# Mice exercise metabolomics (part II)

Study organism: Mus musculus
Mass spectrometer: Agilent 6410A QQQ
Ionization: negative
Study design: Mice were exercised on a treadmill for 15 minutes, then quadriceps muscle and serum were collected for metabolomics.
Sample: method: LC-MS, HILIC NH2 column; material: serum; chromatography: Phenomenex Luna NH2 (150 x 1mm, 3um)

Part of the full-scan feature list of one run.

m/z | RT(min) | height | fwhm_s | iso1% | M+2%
239.134 | 4.51 | 5.8e3 | 20 | - | -
249.034 | 4.54 | 3.0e3 | 50 | - | -
194.942 | 4.61 | 2.6e3 | 36 | - | -
247.052 | 4.72 | 5.2e3 | 134 | - | -
233.051 | 4.77 | 3.6e3 | 125 | - | -
213.190 | 4.77 | 2.0e3 | 27 | - | -
180.996 | 4.81 | 1.9e3 | 49 | - | -
194.944 | 4.94 | 2.4e3 | 19 | - | -
271.092 | 4.99 | 2.4e3 | 69 | - | -
199.174 | 5.01 | 3.8e3 | 31 | - | -
241.224 | 5.11 | 2.1e3 | 14 | - | -
227.207 | 5.11 | 2.0e3 | 9 | - | -
232.930 | 5.19 | 2.0e3 | 8 | - | -
271.093 | 5.21 | 2.3e3 | 14 | - | -
249.037 | 5.27 | 2.8e3 | 23 | - | -
221.158 | 5.37 | 2.3e3 | 27 | - | -
236.111 | 5.37 | 1.9e3 | 29 | - | -
293.181 | 5.46 | 1.7e4 | 28 | 20 | 4
227.206 | 5.49 | 2.6e3 | 51 | - | -
61.992 | 5.57 | 2.8e3 | 174 | - | -
176.988 | 5.72 | 3.1e3 | 164 | - | -
171.143 | 5.82 | 5.5e3 | 70 | 15 | -
271.092 | 5.87 | 2.4e3 | 37 | - | -
194.942 | 5.89 | 2.4e3 | 48 | - | -
157.128 | 6.17 | 2.0e4 | 15 | 12 | -
194.938 | 6.19 | 2.3e3 | 6 | - | -
247.051 | 6.27 | 6.5e3 | 93 | - | -
256.241 | 6.29 | 2.7e3 | 192 | - | -
227.206 | 6.42 | 3.0e3 | 188 | - | -
232.928 | 6.51 | 2.6e3 | 54 | - | -
143.112 | 6.57 | 1.1e4 | 11 | 13 | -
285.105 | 6.57 | 7.9e3 | 465 | - | -
126.910 | 6.62 | 4.8e3 | 10 | - | -
233.051 | 6.64 | 4.0e3 | 269 | - | -
173.962 | 6.64 | 2.2e3 | 288 | - | -
285.051 | 6.66 | 2.3e3 | 120 | - | -
247.051 | 6.67 | 6.7e3 | 36 | - | -
249.039 | 6.77 | 3.7e3 | 46 | - | -
186.978 | 6.77 | 1.9e3 | 167 | - | -
175.048 | 6.79 | 4.6e4 | 543 | - | -
